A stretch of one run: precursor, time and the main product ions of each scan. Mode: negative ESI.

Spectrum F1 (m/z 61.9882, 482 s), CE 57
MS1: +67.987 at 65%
mz: [61.988]
ab: [999]

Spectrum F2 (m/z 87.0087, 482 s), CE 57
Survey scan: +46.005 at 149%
mz: [87.009, 61.917]
ab: [999, 911]

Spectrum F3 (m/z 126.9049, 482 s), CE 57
mz: [126.905, 126.882, 126.933]
ab: [999, 21, 20]

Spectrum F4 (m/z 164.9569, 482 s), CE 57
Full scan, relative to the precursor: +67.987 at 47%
mz: [96.970, 78.959, 104.918]
ab: [999, 830, 42]

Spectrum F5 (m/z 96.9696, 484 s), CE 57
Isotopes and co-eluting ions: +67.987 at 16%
mz: [78.959, 96.970]
ab: [999, 113]

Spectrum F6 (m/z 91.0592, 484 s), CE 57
mz: [91.059, 74.183, 59.340]
ab: [999, 34, 31]

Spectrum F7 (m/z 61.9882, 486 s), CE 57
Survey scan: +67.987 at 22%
mz: [61.988]
ab: [999]

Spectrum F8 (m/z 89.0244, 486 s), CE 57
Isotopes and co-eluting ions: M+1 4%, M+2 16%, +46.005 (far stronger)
mz: [89.024, 85.817]
ab: [999, 51]

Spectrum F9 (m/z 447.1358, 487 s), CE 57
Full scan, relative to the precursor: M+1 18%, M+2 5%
mz: [135.030, 75.009]
ab: [999, 343]

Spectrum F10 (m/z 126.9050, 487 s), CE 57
mz: [126.905, 104.964]
ab: [999, 8]

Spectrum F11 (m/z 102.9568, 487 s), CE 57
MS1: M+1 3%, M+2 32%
mz: [97.154, 78.839, 72.026, 51.214, 89.326, 69.363]
ab: [999, 938, 908, 817, 779, 770]

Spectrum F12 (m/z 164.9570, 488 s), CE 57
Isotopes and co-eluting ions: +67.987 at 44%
mz: [96.970, 78.959]
ab: [999, 911]

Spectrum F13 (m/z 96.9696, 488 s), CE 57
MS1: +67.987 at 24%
mz: [78.959, 96.970]
ab: [999, 119]

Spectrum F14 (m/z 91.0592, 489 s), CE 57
mz: [91.059, 86.478, 59.158]
ab: [999, 137, 136]

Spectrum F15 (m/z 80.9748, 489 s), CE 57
mz: [68.031, 68.882, 78.063, 74.007, 71.971, 56.070, 57.921, 50.898]
ab: [999, 912, 867, 847, 823, 817, 757, 747]

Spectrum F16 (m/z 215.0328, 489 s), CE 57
mz: [114.056, 171.077, 116.489, 126.420, 120.410, 168.725, 126.483, 50.374, 76.358, 64.853]
ab: [999, 609, 92, 88, 87, 78, 78, 77, 75, 68]

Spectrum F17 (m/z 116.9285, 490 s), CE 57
mz: [116.928, 99.926, 73.029, 83.991, 86.003]
ab: [999, 660, 156, 62, 45]

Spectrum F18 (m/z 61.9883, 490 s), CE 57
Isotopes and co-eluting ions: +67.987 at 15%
mz: [61.988]
ab: [999]

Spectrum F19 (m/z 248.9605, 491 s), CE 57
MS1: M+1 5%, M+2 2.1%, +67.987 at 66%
mz: [112.986, 194.504, 144.874, 225.392, 64.609, 80.429]
ab: [999, 75, 67, 65, 63, 60]

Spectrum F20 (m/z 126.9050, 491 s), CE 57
mz: [126.905, 106.931, 58.983]
ab: [999, 9, 9]

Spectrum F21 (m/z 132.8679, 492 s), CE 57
mz: [132.868, 115.004, 71.014, 72.993, 89.024]
ab: [999, 380, 254, 61, 29]

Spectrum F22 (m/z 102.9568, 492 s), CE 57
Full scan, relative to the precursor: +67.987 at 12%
mz: [72.076, 84.883, 96.054, 73.480]
ab: [999, 993, 957, 927]

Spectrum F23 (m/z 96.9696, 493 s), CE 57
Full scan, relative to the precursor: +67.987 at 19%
mz: [78.959, 96.970]
ab: [999, 121]

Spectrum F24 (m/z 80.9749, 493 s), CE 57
mz: [60.710, 53.616, 53.507, 52.608, 50.406, 58.753]
ab: [999, 933, 857, 836, 781, 730]

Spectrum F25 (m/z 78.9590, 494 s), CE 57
mz: [78.959, 62.964]
ab: [999, 8]

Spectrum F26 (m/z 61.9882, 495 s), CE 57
mz: [61.988]
ab: [999]

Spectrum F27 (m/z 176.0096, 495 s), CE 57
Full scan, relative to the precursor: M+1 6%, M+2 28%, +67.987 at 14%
mz: [118.051, 74.025, 72.009, 176.009, 131.984]
ab: [999, 209, 197, 91, 73]

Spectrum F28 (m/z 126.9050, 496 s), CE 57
mz: [126.905, 126.880]
ab: [999, 17]

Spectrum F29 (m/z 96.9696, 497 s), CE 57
mz: [78.959, 96.970]
ab: [999, 128]

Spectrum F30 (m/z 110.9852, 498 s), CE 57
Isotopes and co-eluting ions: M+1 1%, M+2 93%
mz: [78.959]
ab: [999]

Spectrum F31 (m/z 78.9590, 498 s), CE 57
mz: [78.959, 62.964]
ab: [999, 6]

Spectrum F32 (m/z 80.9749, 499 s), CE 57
mz: [73.008, 64.929]
ab: [999, 749]

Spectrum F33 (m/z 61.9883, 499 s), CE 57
mz: [61.988]
ab: [999]

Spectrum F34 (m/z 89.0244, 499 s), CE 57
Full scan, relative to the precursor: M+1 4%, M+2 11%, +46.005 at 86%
mz: [89.024, 85.278]
ab: [999, 68]

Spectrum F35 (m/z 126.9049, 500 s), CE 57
mz: [126.905, 126.934]
ab: [999, 17]

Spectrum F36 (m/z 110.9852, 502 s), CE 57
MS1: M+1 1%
mz: [78.959]
ab: [999]

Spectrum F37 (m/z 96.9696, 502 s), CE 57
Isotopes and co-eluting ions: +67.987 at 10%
mz: [78.959, 96.970]
ab: [999, 124]

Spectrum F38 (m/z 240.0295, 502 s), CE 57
mz: [61.988, 110.025, 78.959, 220.813]
ab: [999, 423, 411, 311]

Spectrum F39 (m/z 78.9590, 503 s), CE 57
mz: [78.959, 62.964]
ab: [999, 5]

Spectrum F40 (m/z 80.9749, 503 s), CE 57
mz: [78.959, 80.975]
ab: [999, 770]

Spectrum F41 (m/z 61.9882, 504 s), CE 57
mz: [61.988]
ab: [999]

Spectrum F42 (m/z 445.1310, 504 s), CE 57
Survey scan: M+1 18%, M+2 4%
mz: [61.988]
ab: [999]

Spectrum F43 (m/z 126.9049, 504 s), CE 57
mz: [126.905, 93.914, 88.944]
ab: [999, 9, 8]

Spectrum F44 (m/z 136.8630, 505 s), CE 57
mz: [136.863, 93.035, 55.209, 123.370]
ab: [999, 45, 32, 31]

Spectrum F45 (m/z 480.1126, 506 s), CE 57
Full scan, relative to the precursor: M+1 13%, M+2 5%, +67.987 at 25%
mz: [96.970, 78.959, 480.113]
ab: [999, 905, 54]

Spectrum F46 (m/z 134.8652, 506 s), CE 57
mz: [134.865, 75.009, 72.993, 71.014, 77.113]
ab: [999, 144, 21, 17, 11]

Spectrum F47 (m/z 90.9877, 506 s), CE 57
mz: [55.352, 64.222]
ab: [999, 995]

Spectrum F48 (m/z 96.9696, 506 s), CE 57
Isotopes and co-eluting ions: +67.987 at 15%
mz: [78.959, 96.970]
ab: [999, 121]

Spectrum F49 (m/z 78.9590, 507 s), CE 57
mz: [78.959, 62.964]
ab: [999, 8]

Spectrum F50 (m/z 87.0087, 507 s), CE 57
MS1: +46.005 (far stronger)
mz: [87.008, 70.689]
ab: [999, 540]

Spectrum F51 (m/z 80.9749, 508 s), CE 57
mz: [78.959, 60.947, 60.030, 63.308, 54.656]
ab: [999, 925, 862, 806, 778]

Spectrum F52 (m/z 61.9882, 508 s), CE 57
mz: [61.988]
ab: [999]

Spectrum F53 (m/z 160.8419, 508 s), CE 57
mz: [160.842]
ab: [999]

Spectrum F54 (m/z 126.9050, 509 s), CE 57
mz: [126.905, 100.919, 96.033]
ab: [999, 9, 9]

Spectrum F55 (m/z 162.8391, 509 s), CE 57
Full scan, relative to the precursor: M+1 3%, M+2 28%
mz: [162.839, 92.995, 118.993, 75.872]
ab: [999, 85, 78, 47]

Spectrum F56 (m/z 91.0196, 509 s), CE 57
mz: [91.059]
ab: [999]

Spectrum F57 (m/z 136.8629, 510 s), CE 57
mz: [136.863, 93.034, 92.919, 78.959]
ab: [999, 21, 18, 18]

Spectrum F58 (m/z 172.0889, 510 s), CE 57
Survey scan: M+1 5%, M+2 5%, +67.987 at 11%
mz: [63.962, 79.957, 172.089, 77.977, 104.066, 61.981, 154.046, 105.072, 81.971, 73.015, 105.857, 103.878]
ab: [999, 942, 913, 620, 479, 189, 150, 105, 100, 72, 68, 64]

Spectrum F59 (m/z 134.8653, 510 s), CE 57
mz: [134.865, 75.009, 72.993, 71.014]
ab: [999, 81, 10, 8]

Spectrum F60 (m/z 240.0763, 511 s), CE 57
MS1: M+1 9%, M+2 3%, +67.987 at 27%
mz: [172.089, 79.957, 63.962, 77.976, 240.076, 105.071, 104.065, 61.989]
ab: [999, 143, 131, 84, 66, 52, 50, 43]

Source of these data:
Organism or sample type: Homo sapiens
MS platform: Thermo Q Exactive HF hybrid Orbitrap
Sample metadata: material: A549 cells; strain: A549; time: 4 days; treatment: mock infection (DMEM only); genotype: Human
Dataset: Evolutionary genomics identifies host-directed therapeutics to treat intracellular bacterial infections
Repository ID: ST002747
